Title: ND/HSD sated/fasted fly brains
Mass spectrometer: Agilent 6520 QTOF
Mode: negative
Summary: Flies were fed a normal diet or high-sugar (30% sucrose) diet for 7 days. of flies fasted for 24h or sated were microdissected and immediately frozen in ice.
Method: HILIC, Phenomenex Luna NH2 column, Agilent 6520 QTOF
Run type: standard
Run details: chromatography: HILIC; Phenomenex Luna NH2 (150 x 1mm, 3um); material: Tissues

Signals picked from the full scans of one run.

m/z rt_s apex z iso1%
141.016 1948 6.6e2 - -
194.937 1949 1.4e3 - -
374.857 1949 7.5e2 - -
311.903 1949 7.4e2 - -
212.916 1949 6.4e2 - -
339.897 1949 6.2e2 - -
356.993 1950 1.3e3 - -
194.902 1950 8.1e2 - -
195.032 1950 6.3e2 - -
249.025 1951 1.0e3 - -
176.930 1951 6.7e2 - -
380.905 1952 1.2e3 - -
439.876 1952 1.1e3 - -
209.068 1952 8.7e2 - -
233.045 1953 9.7e2 - -
442.869 1953 7.0e2 - -
594.775 1954 6.5e2 - -
458.826 1955 8.7e2 - -
275.109 1955 6.3e2 - -
214.912 1956 9.5e2 - -
552.817 1957 1.1e3 - -
413.823 1957 7.6e2 - -
227.201 1957 7.3e2 - -
374.852 1957 6.5e2 - -
330.988 1957 6.2e2 - -
260.918 1958 7.6e2 - -
358.876 1958 7.0e2 - -
194.935 1959 1.1e3 - -
430.831 1959 8.1e2 - -
272.881 1959 6.3e2 - -
691.977 1960 1.8e3 - -
958.972 1960 1.5e3 - -
1031.982 1960 1.3e3 - -
969.001 1960 1.3e3 - -
186.973 1960 1.2e3 - -
807.991 1960 1.2e3 - -
794.008 1960 9.9e2 - -
727.992 1960 9.0e2 - -
706.994 1960 9.0e2 - -
416.874 1960 8.8e2 - -
855.977 1960 8.6e2 - -
1016.985 1960 8.4e2 - -
1010.026 1960 7.1e2 - -
994.034 1960 6.5e2 - -
881.025 1960 6.3e2 - -
285.099 1961 1.8e3 - -
274.880 1961 1.3e3 - -
247.046 1961 1.0e3 - -
194.902 1961 6.9e2 - -
356.992 1963 1.5e3 - -
194.938 1963 1.1e3 - -
477.841 1963 1.0e3 - -
293.178 1965 6.4e2 - -
430.835 1967 7.5e2 - -
288.909 1969 1.6e3 - -
455.835 1970 8.1e2 - -
199.169 1970 6.3e2 - -
234.922 1971 1.4e3 - -
294.891 1973 8.3e2 - -
247.048 1974 1.1e3 - -
314.901 1974 6.8e2 - -
209.069 1975 8.8e2 - -
261.057 1976 6.4e2 - -
352.858 1977 1.6e3 - -
330.915 1977 9.0e2 - -
413.875 1977 9.0e2 - -
318.890 1977 8.4e2 - -
339.894 1978 6.2e2 - -
533.809 1980 8.0e2 - -
1042.034 1980 7.5e2 - -
247.045 1981 1.3e3 - -
257.923 1982 9.9e2 - -
233.045 1982 8.2e2 - -
520.847 1982 7.1e2 - -
186.973 1984 1.2e3 - -
199.172 1985 6.9e2 - -
356.994 1986 1.2e3 - -
212.073 1986 6.2e2 - -
257.926 1987 9.7e2 - -
210.921 1989 1.9e3 - -
312.907 1990 1.7e3 - -
247.050 1990 1.2e3 - -
958.971 1990 8.2e2 - -
312.984 1990 6.6e2 - -
285.098 1991 1.9e3 - -
261.059 1991 9.8e2 - -
249.021 1991 9.7e2 - -
247.047 1991 9.6e2 - -
177.037 1992 6.9e2 - -
287.912 1994 6.4e2 - -
379.908 1994 6.3e2 - -
318.889 1995 1.2e3 - -
293.891 1995 1.0e3 - -
490.797 1995 6.7e2 - -
141.017 1995 6.4e2 - -
115.076 1997 1.0e3 - -
413.868 1997 7.0e2 - -
233.044 1998 9.3e2 - -
455.836 1999 7.8e2 - -
121.030 2000 9.0e2 - -
199.169 2000 7.6e2 - -
415.875 2000 7.5e2 - -
272.881 2000 6.7e2 - -
177.042 2001 1.1e3 - -
209.069 2001 9.0e2 - -
156.946 2002 1.6e3 - -
194.902 2003 7.1e2 - -
138.938 2003 6.3e2 - -
227.202 2003 6.2e2 - -
638.783 2005 7.9e2 - -
358.878 2005 7.6e2 - -
233.048 2007 7.4e2 - -
339.896 2007 6.5e2 - -
533.811 2008 6.8e2 - -
434.095 2008 6.2e2 - -
177.040 2009 8.6e2 - -
577.813 2010 6.7e2 - -
415.876 2011 8.2e2 - -
193.054 2012 1.4e3 - -
247.044 2012 1.3e3 - -
536.801 2012 8.8e2 - -
259.921 2013 8.6e2 - -
227.200 2013 6.4e2 - -
794.007 2014 6.1e2 - -
194.937 2015 1.3e3 - -
247.050 2015 1.0e3 - -
294.889 2015 7.4e2 - -
261.059 2015 7.0e2 - -
132.938 2016 9.5e2 - -
364.891 2016 6.1e2 - -
120.037 2020 7.2e2 - -
441.872 2020 7.0e2 - -
500.842 2022 9.7e2 - -
434.973 2022 6.8e2 - -
606.000 2022 6.3e2 - -
283.265 2024 1.6e3 - -
194.902 2024 7.1e2 - -
536.803 2025 7.8e2 - -
259.918 2026 7.3e2 - -
247.045 2027 1.1e3 - -
212.910 2027 6.8e2 - -
415.872 2028 6.5e2 - -
435.083 2029 1.6e3 1 27
458.830 2030 8.9e2 - -
293.892 2031 8.5e2 - -
294.892 2033 8.6e2 - -
533.813 2034 6.2e2 - -
457.831 2035 1.0e3 - -
380.903 2035 9.5e2 - -
605.996 2035 6.9e2 - -
233.922 2036 1.1e3 - -
293.888 2037 7.2e2 - -
288.910 2040 1.5e3 - -
417.076 2040 7.2e2 - -
594.774 2040 6.1e2 - -
115.075 2041 6.4e2 - -
311.905 2041 6.3e2 - -
477.840 2041 6.3e2 - -
439.876 2042 9.9e2 - -
121.029 2042 7.4e2 - -
254.905 2042 7.0e2 - -
199.169 2044 7.1e2 - -
274.880 2046 1.1e3 - -
186.973 2046 7.8e2 - -
253.021 2047 8.7e2 - -
416.871 2047 7.1e2 - -
318.888 2050 1.1e3 - -
356.997 2050 8.6e2 - -
580.812 2050 6.2e2 - -
969.003 2051 9.6e2 - -
330.919 2051 7.6e2 - -
605.998 2051 6.3e2 - -
247.050 2052 1.1e3 - -
1034.998 2053 1.0e3 - -
138.019 2053 7.1e2 - -
196.905 2054 7.8e2 - -
370.870 2055 1.1e3 - -
285.049 2055 1.1e3 - -
192.904 2055 9.5e2 - -
577.819 2056 7.3e2 - -
638.780 2056 6.8e2 - -
209.933 2056 6.4e2 - -
356.994 2058 1.2e3 - -
519.852 2058 6.7e2 - -
293.892 2059 9.0e2 - -
727.994 2060 8.3e2 - -
199.171 2060 7.4e2 - -
260.917 2060 7.3e2 - -
261.059 2061 7.2e2 - -
458.832 2062 6.7e2 - -
457.835 2063 8.6e2 - -
579.816 2063 6.5e2 - -
235.183 2064 7.7e2 - -
233.048 2065 1.1e3 - -
259.921 2065 8.0e2 - -
358.881 2066 7.9e2 - -
358.878 2067 7.8e2 - -
430.832 2067 6.5e2 - -
370.868 2068 1.1e3 - -
984.001 2069 1.5e3 - -
380.908 2069 7.6e2 - -
141.016 2069 6.4e2 - -
455.831 2070 6.9e2 - -
283.265 2071 1.5e3 - -
156.946 2072 1.5e3 - -
234.923 2072 1.3e3 - -
253.020 2072 1.1e3 - -
435.083 2072 9.1e2 - -
519.847 2072 8.3e2 - -
434.969 2072 7.3e2 - -
455.835 2073 7.6e2 - -
577.815 2073 6.9e2 - -
552.818 2073 6.2e2 - -
150.937 2075 7.2e2 - -
656.793 2077 6.5e2 - -
415.874 2078 7.0e2 - -
310.901 2079 1.9e3 - -
457.832 2080 8.4e2 - -
212.075 2080 7.0e2 - -
121.029 2080 6.7e2 - -
247.047 2081 1.3e3 - -
285.099 2082 1.8e3 - -
536.807 2083 7.3e2 - -
314.900 2084 8.1e2 - -
287.910 2084 6.3e2 - -
256.237 2085 6.8e2 - -
520.847 2085 6.6e2 - -
577.819 2086 7.5e2 - -
120.038 2087 8.9e2 - -
457.827 2087 8.0e2 - -
288.909 2088 1.6e3 - -
249.019 2088 1.3e3 - -
192.903 2088 1.1e3 - -
194.936 2088 1.0e3 - -
234.920 2088 9.6e2 - -
138.938 2088 6.7e2 - -
968.996 2089 7.6e2 - -
114.926 2092 6.8e2 - -
691.976 2093 1.5e3 - -
270.882 2093 1.3e3 - -
318.886 2093 9.8e2 - -
199.171 2093 6.6e2 - -
519.846 2093 6.2e2 - -
435.083 2095 1.8e3 1 25
417.072 2095 8.6e2 - -
457.832 2095 8.1e2 - -
434.968 2095 6.7e2 - -
249.023 2097 8.8e2 - -
294.888 2097 7.1e2 - -
254.904 2097 6.4e2 - -
257.925 2099 8.8e2 - -
259.923 2101 8.1e2 - -
968.999 2102 9.1e2 - -
807.993 2102 6.9e2 - -
293.892 2104 8.3e2 - -
579.815 2104 6.1e2 - -
414.874 2107 1.7e3 - -
249.020 2107 9.8e2 - -
199.168 2107 7.2e2 - -
212.911 2109 6.5e2 - -
294.891 2110 6.5e2 - -
455.834 2110 6.2e2 - -
293.888 2111 8.8e2 - -
214.911 2111 7.3e2 - -
983.990 2112 1.5e3 - -
881.021 2114 7.4e2 - -
177.041 2115 1.1e3 - -
457.833 2116 8.7e2 - -
227.199 2116 6.7e2 - -
370.867 2119 8.8e2 - -
259.918 2120 9.1e2 - -
517.853 2120 8.6e2 - -
314.899 2120 7.4e2 - -
358.878 2122 6.6e2 - -
457.828 2123 8.3e2 - -
120.040 2123 8.0e2 - -
311.906 2124 7.0e2 - -
212.916 2125 6.2e2 - -
270.884 2126 1.2e3 - -
253.022 2126 6.7e2 - -
254.907 2127 7.0e2 - -
727.992 2127 6.4e2 - -
380.903 2132 8.1e2 - -
235.184 2133 6.5e2 - -
457.833 2135 8.1e2 - -
249.025 2136 8.8e2 - -
253.023 2136 8.7e2 - -
247.047 2137 1.3e3 - -
458.828 2137 9.0e2 - -
380.906 2137 7.7e2 - -
177.043 2138 1.2e3 - -
294.887 2138 6.5e2 - -
261.057 2138 6.3e2 - -
257.925 2139 1.1e3 - -
141.016 2139 7.0e2 - -
293.889 2139 6.9e2 - -
314.896 2141 6.6e2 - -
374.856 2141 6.6e2 - -
435.083 2142 1.4e3 - -
274.881 2144 1.1e3 - -
235.181 2144 7.5e2 - -
552.815 2144 6.3e2 - -
171.138 2145 1.3e3 - -
150.938 2145 7.0e2 - -
358.878 2145 6.9e2 - -
984.004 2146 1.2e3 - -
121.028 2146 8.0e2 - -
209.068 2147 8.4e2 - -
310.902 2149 1.6e3 - -
435.086 2149 1.2e3 - -
249.018 2150 1.2e3 - -
272.879 2151 7.8e2 - -
209.935 2152 6.3e2 - -
457.832 2153 8.4e2 - -
293.892 2153 7.2e2 - -
209.065 2153 6.4e2 - -
132.937 2154 1.4e3 - -
234.923 2154 1.3e3 - -
233.045 2154 1.1e3 - -
260.915 2154 7.8e2 - -
214.912 2154 7.1e2 - -
330.984 2154 6.3e2 - -
380.905 2155 8.4e2 - -
261.060 2155 6.1e2 - -
177.043 2156 1.0e3 - -
969.001 2156 1.0e3 - -
212.912 2156 7.7e2 - -
314.904 2156 7.3e2 - -
260.920 2156 7.3e2 - -
293.889 2156 7.1e2 - -
579.812 2156 6.9e2 - -
439.874 2157 7.1e2 - -
138.020 2158 7.5e2 - -
171.141 2159 9.1e2 - -
259.920 2159 8.0e2 - -
150.935 2160 8.7e2 - -
518.848 2162 1.4e3 - -
311.906 2163 6.6e2 - -
354.852 2163 6.2e2 - -
283.262 2164 1.5e3 - -
414.873 2166 1.5e3 - -
358.878 2166 8.6e2 - -
259.923 2166 7.0e2 - -
312.983 2167 6.4e2 - -
141.015 2169 8.9e2 - -
288.907 2171 1.4e3 - -
412.822 2174 1.1e3 - -
199.170 2174 8.1e2 - -
114.926 2174 7.1e2 - -
257.928 2174 6.5e2 - -
209.070 2174 6.1e2 - -
212.914 2176 8.3e2 - -
249.022 2178 1.1e3 - -
141.015 2179 6.7e2 - -
274.881 2180 1.0e3 - -
259.920 2180 9.0e2 - -
227.200 2180 6.3e2 - -
398.862 2181 1.3e3 - -
150.939 2182 6.9e2 - -
517.848 2182 6.2e2 - -
193.054 2183 1.3e3 - -
457.834 2184 6.3e2 - -
473.840 2186 8.0e2 - -
141.019 2186 6.6e2 - -
434.972 2188 9.2e2 - -
293.891 2189 8.1e2 - -
214.914 2189 6.8e2 - -
330.915 2190 7.7e2 - -
285.049 2191 1.2e3 - -
274.877 2194 6.9e2 - -
205.159 2195 8.3e2 - -
380.904 2197 6.5e2 - -
314.897 2198 6.4e2 - -
691.975 2199 1.5e3 - -
358.877 2199 6.9e2 - -
434.970 2199 6.8e2 - -
1031.977 2200 1.6e3 - -
807.989 2200 8.7e2 - -
176.929 2201 8.2e2 - -
176.983 2203 6.7e2 - -
330.911 2204 6.1e2 - -
318.891 2205 7.1e2 - -
274.881 2207 8.0e2 - -
247.045 2209 1.4e3 - -
249.027 2211 1.1e3 - -
